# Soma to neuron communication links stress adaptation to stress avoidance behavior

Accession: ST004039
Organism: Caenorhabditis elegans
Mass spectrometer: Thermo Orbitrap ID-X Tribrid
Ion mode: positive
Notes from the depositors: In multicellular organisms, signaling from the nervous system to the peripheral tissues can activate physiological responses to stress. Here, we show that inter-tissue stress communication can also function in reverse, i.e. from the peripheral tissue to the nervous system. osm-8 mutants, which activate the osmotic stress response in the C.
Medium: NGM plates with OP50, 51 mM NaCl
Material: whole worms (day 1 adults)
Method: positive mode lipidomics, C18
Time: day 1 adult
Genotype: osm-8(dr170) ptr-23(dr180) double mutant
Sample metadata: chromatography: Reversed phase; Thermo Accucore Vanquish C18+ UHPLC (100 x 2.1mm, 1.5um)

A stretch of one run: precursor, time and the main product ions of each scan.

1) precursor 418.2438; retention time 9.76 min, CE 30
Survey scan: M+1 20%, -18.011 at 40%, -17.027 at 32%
179.6867	999
88.1117	959
122.7362	949
142.6738	910
164.3017	893
177.9232	893
90.6448	842
56.1853	839
406.0682	816
50.7196	773

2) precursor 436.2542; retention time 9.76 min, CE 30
149.0234	999
167.0346	484
52.8514	462
85.5252	422
333.5810	418
202.5861	413

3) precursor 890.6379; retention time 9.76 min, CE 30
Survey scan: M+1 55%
184.0732	999
832.5849	46

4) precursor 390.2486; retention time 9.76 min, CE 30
149.0233	999
167.0339	136
102.1281	130
169.0855	119
230.8657	114
107.1046	109
103.0675	105

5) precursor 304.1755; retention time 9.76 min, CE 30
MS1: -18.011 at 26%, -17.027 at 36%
167.0832	999
131.4881	973
98.4069	959
119.5717	950
61.0684	937
126.6999	869
62.5025	848

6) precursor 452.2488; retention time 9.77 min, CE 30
89.0597	999
51.9661	915
133.0861	895
139.1125	816
77.9336	789
54.9857	761
215.9748	680

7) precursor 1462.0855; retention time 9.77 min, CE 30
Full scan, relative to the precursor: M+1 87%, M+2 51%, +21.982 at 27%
184.0731	999
718.5377	58
744.5545	58
184.0523	47

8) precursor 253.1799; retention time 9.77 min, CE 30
54.9201	999
61.9912	875
250.1531	836
61.0582	759

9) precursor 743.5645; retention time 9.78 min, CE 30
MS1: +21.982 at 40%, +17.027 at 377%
184.0733	999

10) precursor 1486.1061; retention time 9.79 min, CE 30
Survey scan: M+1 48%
184.0730	999
1352.3330	132
1419.3239	121
1005.4586	120
738.3470	115
391.2225	107
194.2426	96
240.2857	95
244.7876	90

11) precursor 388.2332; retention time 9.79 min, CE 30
88.1122	999
366.2015	320
84.8925	284
167.9090	272

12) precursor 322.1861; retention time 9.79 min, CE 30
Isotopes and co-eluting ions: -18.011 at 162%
68.9434	999
233.1393	994
293.1754	978
114.9719	908

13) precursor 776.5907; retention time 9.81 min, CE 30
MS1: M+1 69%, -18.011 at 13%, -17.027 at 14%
184.0731	999
718.5398	86
275.9959	50
81.9235	48
567.7505	46

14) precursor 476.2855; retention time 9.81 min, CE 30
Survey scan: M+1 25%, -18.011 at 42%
97.0645	999
96.7603	864
141.3870	831
332.3766	719

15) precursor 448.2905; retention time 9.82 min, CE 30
88.1120	999
166.4521	398
167.1696	382
98.4678	378
65.9647	356

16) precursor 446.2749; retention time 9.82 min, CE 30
88.1122	999
97.0650	786
134.8370	621
91.9674	549
186.9691	530

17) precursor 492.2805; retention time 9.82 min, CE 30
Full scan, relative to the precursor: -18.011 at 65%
191.4198	999
228.4264	979

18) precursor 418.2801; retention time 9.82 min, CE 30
54.7340	999
169.7329	923
120.4640	907
89.6059	873
379.8826	794
90.6613	764

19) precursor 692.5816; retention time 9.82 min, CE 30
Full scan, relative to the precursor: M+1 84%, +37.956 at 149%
184.0739	999
355.2642	650
201.4936	249
114.0223	234
259.4717	227

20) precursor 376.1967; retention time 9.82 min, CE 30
88.1120	999
92.8615	961
71.0858	819
112.9672	807

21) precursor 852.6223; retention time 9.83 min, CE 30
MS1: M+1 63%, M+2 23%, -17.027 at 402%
184.0732	999
794.5719	57
410.1036	51
279.4839	45
341.5227	44

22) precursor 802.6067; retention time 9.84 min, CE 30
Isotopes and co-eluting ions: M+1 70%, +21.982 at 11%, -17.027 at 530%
184.0732	999
582.9821	87
250.5989	71
84.2000	69
269.4435	66
162.3370	64

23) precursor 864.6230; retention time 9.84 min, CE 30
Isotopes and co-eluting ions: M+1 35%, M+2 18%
184.0733	999
796.4314	72
751.9847	62
152.8970	58
169.9089	57

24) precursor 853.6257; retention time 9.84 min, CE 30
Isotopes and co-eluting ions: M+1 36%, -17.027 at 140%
671.5008	999
146.9815	531
184.0726	297
795.4916	210
649.5207	73
671.3566	61
529.5779	46

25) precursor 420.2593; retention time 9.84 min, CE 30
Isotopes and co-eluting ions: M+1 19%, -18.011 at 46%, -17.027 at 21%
225.9006	999
132.0797	992
78.9632	893
276.8768	866

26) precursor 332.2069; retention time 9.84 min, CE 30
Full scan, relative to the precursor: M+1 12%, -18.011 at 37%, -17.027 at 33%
93.8597	999
101.1982	913
97.8790	871
80.4061	776

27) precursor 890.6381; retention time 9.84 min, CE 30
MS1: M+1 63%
184.0730	999
185.0773	206
153.4673	81
98.2920	72
133.3964	67

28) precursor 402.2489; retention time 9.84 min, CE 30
88.1118	999
74.1323	838
311.3468	684
79.5806	655
165.2179	625
82.2641	621
83.7741	617

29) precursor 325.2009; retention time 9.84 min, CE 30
123.0803	999
129.0071	894
126.1048	836
322.0136	785
294.0455	753
98.9075	727

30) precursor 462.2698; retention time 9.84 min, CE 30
56.6373	999
153.7633	933
147.6143	896
173.4733	887

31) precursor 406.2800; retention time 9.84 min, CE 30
78.2923	999
61.8820	907
58.2518	868
90.4246	819

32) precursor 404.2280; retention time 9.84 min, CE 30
88.1120	999
335.4047	694
117.9455	549
143.8604	545

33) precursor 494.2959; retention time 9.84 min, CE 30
194.6698	999
97.0645	967
156.1980	892
65.1346	804

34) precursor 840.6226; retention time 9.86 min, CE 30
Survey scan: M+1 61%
184.0732	999

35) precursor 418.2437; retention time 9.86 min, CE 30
65.0041	999
88.1122	945
239.3662	927
170.3169	925
300.5929	900
67.3396	899
113.0593	873
61.2856	846

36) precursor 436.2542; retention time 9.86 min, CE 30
149.0236	999
167.0349	494
66.9175	280
71.0855	255
65.9314	240
144.8298	234
62.9295	213

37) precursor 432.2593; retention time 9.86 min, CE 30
88.1120	999
99.0443	366
120.3214	353
56.4146	295
63.9715	289
50.8251	278
260.4078	276
113.3660	256

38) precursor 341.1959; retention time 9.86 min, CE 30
85.7747	999
57.7312	979
53.3719	956
65.2489	885
111.7363	855
62.6016	854
171.8747	839
51.9571	819
74.6861	813
103.9124	802

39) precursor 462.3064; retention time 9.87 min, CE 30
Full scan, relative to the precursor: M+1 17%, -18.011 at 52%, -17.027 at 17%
88.1120	999
396.3582	765
137.8625	712
323.6704	654

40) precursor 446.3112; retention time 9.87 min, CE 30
88.1121	999
76.6154	249
443.7094	243
125.7703	227

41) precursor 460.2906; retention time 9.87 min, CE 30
159.0650	999
383.3164	708
88.1118	636
70.9305	480
113.9800	418
208.8262	395

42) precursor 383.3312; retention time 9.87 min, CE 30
383.3293	999
156.1042	238
53.4262	226

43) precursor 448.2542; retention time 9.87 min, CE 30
88.1120	999
94.0452	349
233.0670	342
132.1695	334
160.9557	323
98.1082	301
80.0482	280

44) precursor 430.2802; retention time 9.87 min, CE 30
88.1121	999
133.0917	532
409.1100	518
296.0529	494
56.0269	490
404.8137	438

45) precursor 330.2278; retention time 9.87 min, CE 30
233.7113	999

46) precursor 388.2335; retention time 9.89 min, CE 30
88.1121	999
74.9900	235
73.0372	220
138.8278	214

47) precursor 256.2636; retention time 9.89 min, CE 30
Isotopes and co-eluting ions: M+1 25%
256.2619	999
120.7610	188
249.1422	187
140.3546	166
131.4229	160
91.0941	149

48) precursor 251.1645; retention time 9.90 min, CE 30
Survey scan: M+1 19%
248.8618	999
167.2536	916
91.7097	860
125.6388	835
94.4157	823
85.4482	821
61.6267	807

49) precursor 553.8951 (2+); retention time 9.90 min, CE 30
453.8423	999
340.3211	740
553.8966	470
123.1169	371
485.2874	365
685.3927	333
454.3437	308
284.1872	286
202.1073	262
353.2929	204
341.3268	176
283.2630	175
329.5050	134
135.3242	122
150.3821	117
750.8900	116
228.1562	115
187.3806	112
952.8901	112
411.9278	106
284.4857	105
166.8844	97

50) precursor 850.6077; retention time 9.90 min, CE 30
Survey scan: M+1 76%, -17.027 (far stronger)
623.5021	999
339.2882	300
184.0741	256
170.0584	202

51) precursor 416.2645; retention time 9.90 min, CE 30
88.1120	999
396.9885	597
136.8670	587
218.1196	565
406.9927	522
175.1197	504
